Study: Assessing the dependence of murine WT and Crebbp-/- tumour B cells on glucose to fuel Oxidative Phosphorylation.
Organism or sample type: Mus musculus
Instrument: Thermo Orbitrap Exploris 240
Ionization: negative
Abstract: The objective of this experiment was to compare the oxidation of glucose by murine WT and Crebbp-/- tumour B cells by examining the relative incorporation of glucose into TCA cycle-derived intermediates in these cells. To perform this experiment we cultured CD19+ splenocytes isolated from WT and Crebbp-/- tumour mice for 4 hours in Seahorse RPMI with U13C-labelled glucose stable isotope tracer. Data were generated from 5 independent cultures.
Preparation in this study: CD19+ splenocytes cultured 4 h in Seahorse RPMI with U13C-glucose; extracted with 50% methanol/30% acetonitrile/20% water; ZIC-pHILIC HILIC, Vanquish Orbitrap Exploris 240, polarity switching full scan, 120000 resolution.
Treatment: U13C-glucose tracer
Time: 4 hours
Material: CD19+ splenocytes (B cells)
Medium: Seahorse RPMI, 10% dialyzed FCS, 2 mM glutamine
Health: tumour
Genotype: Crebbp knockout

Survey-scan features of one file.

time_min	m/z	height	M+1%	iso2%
10.12	174.937	7.4e5	-	-
10.12	194.928	5.7e5	-	-
10.12	289.068	3.5e5	13	-
10.12	252.915	1.5e5	-	-
10.12	272.914	1.2e5	-	-
10.13	196.933	3.8e4	-	-
10.15	236.023	8.7e4	-	-
10.15	547.975	4.3e4	-	-
10.16	195.906	5.6e5	-	-
10.16	197.895	3.5e5	-	-
10.16	275.872	1.5e5	-	-
10.16	180.981	4.7e4	-	-
10.18	312.891	1.1e5	-	-
10.18	98.967	1.1e5	-	-
10.18	744.084	8.2e4	-	-
10.18	371.538	6.0e4	-	-
10.19	118.952	1.5e5	-	-
10.19	254.875	1.1e5	-	-
10.19	136.962	8.9e4	-	-
10.21	88.988	2.6e5	-	-
10.21	209.030	2.0e5	-	-
10.21	165.058	8.5e4	-	-
10.21	330.902	8.4e4	-	-
10.21	228.921	5.5e4	-	-
10.21	390.981	4.6e4	-	-
10.23	611.145	1.3e5	27	-
10.23	594.095	7.0e4	-	-
10.23	588.075	6.9e4	-	-
10.23	348.912	3.8e4	-	-
10.23	305.069	3.8e4	-	-
10.26	197.895	3.7e5	-	-
10.26	192.911	3.3e5	-	-
10.26	117.929	3.3e5	-	-
10.26	350.860	3.2e5	-	-
10.26	273.883	3.0e5	-	-
10.26	123.946	2.3e5	-	-
10.26	172.958	2.0e5	-	-
10.26	275.872	1.9e5	-	-
10.26	178.884	1.9e5	-	-
10.26	352.850	1.7e5	-	-
